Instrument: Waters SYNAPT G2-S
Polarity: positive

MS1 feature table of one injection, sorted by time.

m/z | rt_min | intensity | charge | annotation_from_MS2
449.177 | 3.27 | 1.0e4 | - |
209.115 | 3.27 | 8.7e3 | - |
163.075 | 3.27 | 5.9e3 | - |
166.085 | 3.27 | 3.5e3 | 1 |
265.143 | 3.27 | 3.0e3 | - |
463.156 | 3.35 | 1.8e4 | - |
387.161 | 3.35 | 1.2e4 | - |
247.132 | 3.35 | 7.2e3 | - |
229.122 | 3.35 | 6.5e3 | - |
120.081 | 3.35 | 6.1e3 | - |
427.156 | 3.35 | 3.8e3 | 1 |
309.130 | 3.35 | 3.7e3 | - |
311.147 | 3.35 | 3.6e3 | - |
201.127 | 3.35 | 3.4e3 | - |
187.112 | 3.35 | 3.4e3 | - |
465.173 | 3.35 | 3.0e3 | - |
293.137 | 3.35 | 3.0e3 | - |
272.186 | 3.41 | 6.2e4 | 1 |
345.151 | 3.41 | 5.5e4 | 1 |
330.227 | 3.41 | 9.1e3 | 1 |
284.186 | 3.47 | 6.7e4 | - |
843.623 | 3.47 | 1.7e4 | 2 |
675.100 | 3.47 | 1.5e4 | - |
843.373 | 3.47 | 1.4e4 | 2 |
674.899 | 3.47 | 1.2e4 | - |
675.301 | 3.47 | 1.1e4 | - |
674.699 | 3.47 | 8.6e3 | - |
675.500 | 3.47 | 7.8e3 | - |
843.123 | 3.47 | 7.7e3 | - |
697.705 | 3.47 | 6.5e3 | - |
225.112 | 3.47 | 5.5e3 | - |
698.706 | 3.47 | 4.7e3 | - |
698.306 | 3.55 | 1.2e4 | - |
698.104 | 3.55 | 1.1e4 | - |
697.905 | 3.55 | 1.0e4 | - |
221.079 | 3.55 | 8.1e3 | - |
135.044 | 3.55 | 5.8e3 | - |
181.086 | 3.55 | 5.3e3 | - |
135.081 | 3.55 | 3.2e3 | - |
346.223 | 3.61 | 1.7e4 | - |
330.137 | 3.61 | 1.6e4 | - |
305.185 | 3.61 | 8.3e3 | - |
462.232 | 3.61 | 8.2e3 | 1 |
411.199 | 3.61 | 4.6e3 | - |
269.136 | 3.61 | 3.0e3 | - |
425.141 | 3.68 | 6.2e4 | 1 |
332.242 | 3.68 | 1.6e4 | - |
191.107 | 3.68 | 1.4e4 | 1 |
209.117 | 3.68 | 1.2e4 | 1 |
249.110 | 3.68 | 9.7e3 | - |
130.050 | 3.68 | 7.3e3 | - |
163.112 | 3.68 | 6.3e3 | - |
153.055 | 3.68 | 5.3e3 | - |
447.122 | 3.68 | 4.6e3 | - |
129.067 | 3.68 | 3.9e3 | - |
147.078 | 3.68 | 3.4e3 | - |
170.060 | 3.74 | 1.4e5 | - |
385.146 | 3.74 | 1.6e4 | 1 |
115.055 | 3.74 | 5.3e3 | - |
471.219 | 3.74 | 4.8e3 | 1 |
367.136 | 3.74 | 4.3e3 | - |
304.157 | 3.74 | 3.1e3 | - |
483.146 | 3.82 | 3.7e4 | 1 |
267.121 | 3.82 | 1.8e4 | - |
302.196 | 3.82 | 1.7e4 | - |
130.066 | 3.82 | 1.3e4 | - |
359.131 | 3.82 | 1.1e4 | - |
307.115 | 3.82 | 5.5e3 | - |
165.054 | 3.82 | 3.4e3 | - |
207.101 | 3.88 | 5.3e3 | - |
423.163 | 3.88 | 3.2e3 | - |
473.198 | 3.88 | 3.1e3 | - |
383.131 | 3.94 | 5.1e4 | 1 |
131.049 | 3.94 | 3.8e4 | - | C9H7O+
103.054 | 3.94 | 2.3e4 | - |
449.141 | 3.94 | 8.1e3 | - |
481.130 | 3.94 | 4.3e3 | - |
185.116 | 4.02 | 3.9e3 | - |
251.126 | 4.02 | 3.5e3 | - |
269.136 | 4.02 | 3.4e3 | - |
425.177 | 4.07 | 9.7e3 | - |
191.143 | 4.07 | 3.3e3 | - |
199.181 | 4.07 | 3.2e3 | - |
265.105 | 4.21 | 7.2e3 | 1 |
227.060 | 4.21 | 3.3e3 | - |
471.182 | 4.21 | 3.2e3 | - |
197.081 | 4.29 | 1.4e4 | - |
451.192 | 4.29 | 7.0e3 | 1 |
211.094 | 4.29 | 4.4e3 | - |
333.129 | 4.29 | 3.0e3 | - |
233.076 | 4.29 | 3.0e3 | - |
397.146 | 4.35 | 3.1e3 | - |
130.065 | 4.41 | 1.9e4 | - |
409.146 | 4.41 | 4.6e3 | - |
176.071 | 4.41 | 4.6e3 | - | C10H10NO2+
271.165 | 4.49 | 3.1e5 | 1 |
130.050 | 4.49 | 6.0e4 | - |
147.077 | 4.49 | 3.1e4 | - |
129.066 | 4.49 | 3.0e4 | - |
125.096 | 4.49 | 2.1e4 | - |
315.128 | 4.49 | 1.4e4 | - |
328.212 | 4.49 | 1.4e4 | - |
253.155 | 4.49 | 9.5e3 | - |
285.185 | 4.49 | 6.1e3 | - |
255.142 | 4.49 | 6.0e3 | - |
290.139 | 4.49 | 5.7e3 | - |
303.196 | 4.49 | 5.5e3 | - |
267.120 | 4.49 | 4.5e3 | - |
455.183 | 4.49 | 3.2e3 | - |
369.152 | 4.54 | 1.5e6 | 1 |
293.147 | 4.54 | 8.6e5 | 1 |
311.149 | 4.54 | 1.4e5 | 1 |
429.172 | 4.54 | 5.4e4 | - |
385.124 | 4.54 | 4.7e4 | 1 |
265.143 | 4.54 | 3.5e4 | - |
135.117 | 4.54 | 3.5e4 | 1 |
107.086 | 4.54 | 2.3e4 | 1 |
153.128 | 4.54 | 2.1e4 | - |
193.120 | 4.54 | 2.0e4 | - |
283.154 | 4.54 | 1.5e4 | - |
275.127 | 4.54 | 1.5e4 | - |
184.057 | 4.54 | 1.1e4 | - |
276.121 | 4.54 | 8.2e3 | - |
231.138 | 4.54 | 6.7e3 | - |
249.148 | 4.54 | 6.1e3 | - |
229.122 | 4.54 | 6.1e3 | - |
257.117 | 4.54 | 5.6e3 | - |
118.065 | 4.54 | 5.0e3 | - |
123.081 | 4.54 | 4.7e3 | - |
105.070 | 4.54 | 4.6e3 | - |
149.133 | 4.54 | 4.5e3 | - |
219.138 | 4.54 | 4.4e3 | - |
445.147 | 4.54 | 3.9e3 | - |
163.112 | 4.54 | 3.6e3 | - |
165.127 | 4.54 | 3.3e3 | - |
223.132 | 4.54 | 3.3e3 | - |
177.127 | 4.54 | 3.3e3 | - |
201.128 | 4.54 | 3.3e3 | - |
199.021 | 4.54 | 3.2e3 | - |
141.018 | 4.54 | 3.1e3 | - |
301.161 | 4.54 | 3.0e3 | - |
223.072 | 4.68 | 3.3e3 | - |
369.152 | 4.82 | 6.3e5 | 1 |
311.148 | 4.82 | 4.1e4 | 1 |
193.062 | 4.82 | 2.6e4 | 2 |
385.123 | 4.82 | 2.4e4 | - |
293.138 | 4.82 | 2.2e4 | 1 |
391.133 | 4.82 | 2.0e4 | 1 |
135.117 | 4.82 | 1.5e4 | - |
184.057 | 4.82 | 1.2e4 | 2 |
107.086 | 4.82 | 1.1e4 | - |
286.201 | 4.82 | 9.1e3 | - |
247.133 | 4.82 | 8.8e3 | - |
400.081 | 4.82 | 8.2e3 | - |
275.127 | 4.82 | 6.8e3 | - |
431.122 | 4.82 | 6.5e3 | - |
333.130 | 4.82 | 4.7e3 | - |
231.138 | 4.82 | 3.5e3 | - |
172.976 | 4.82 | 3.5e3 | - |
310.086 | 4.82 | 3.1e3 | - |
105.070 | 4.82 | 3.0e3 | - |
328.212 | 4.88 | 9.0e3 | 1 |
163.075 | 4.96 | 5.3e3 | - |
121.065 | 4.96 | 4.6e3 | - |
195.912 | 4.96 | 3.9e3 | - |
330.228 | 5.09 | 5.7e4 | 1 |
369.151 | 5.09 | 4.3e4 | 1 |
180.102 | 5.09 | 8.6e3 | - |
305.186 | 5.09 | 7.4e3 | 1 |
452.191 | 5.09 | 5.7e3 | - |
193.121 | 5.09 | 4.2e3 | - |
391.134 | 5.09 | 3.6e3 | - |
151.075 | 5.09 | 3.3e3 | - |
267.120 | 5.15 | 5.2e4 | 1 |
203.107 | 5.15 | 5.8e3 | - |
209.117 | 5.15 | 5.2e3 | - |
283.086 | 5.15 | 4.0e3 | - |
303.086 | 5.23 | 1.1e4 | 1 |
473.238 | 5.29 | 9.1e3 | - |
286.201 | 5.42 | 2.0e6 | 1 |
227.128 | 5.42 | 6.6e4 | - |
249.110 | 5.42 | 1.6e4 | - |
308.184 | 5.42 | 1.5e4 | 1 |
383.133 | 5.42 | 4.1e3 | - |
297.167 | 5.42 | 4.0e3 | - |
330.227 | 5.56 | 1.7e4 | - |
363.105 | 5.56 | 1.4e4 | - |
170.060 | 5.62 | 7.4e4 | - |
463.156 | 5.62 | 4.5e4 | - |
151.076 | 5.62 | 1.6e4 | - |
247.133 | 5.62 | 6.1e3 | - |
115.054 | 5.62 | 3.4e3 | - |
163.075 | 5.70 | 3.2e3 | - |
195.102 | 5.70 | 3.1e3 | - |
286.201 | 5.81 | 2.6e4 | - |
328.212 | 5.81 | 1.3e4 | - |
371.167 | 5.81 | 7.9e3 | - |
267.122 | 5.89 | 2.9e4 | - |
189.091 | 5.89 | 1.7e4 | - |
207.102 | 5.89 | 8.4e3 | - |
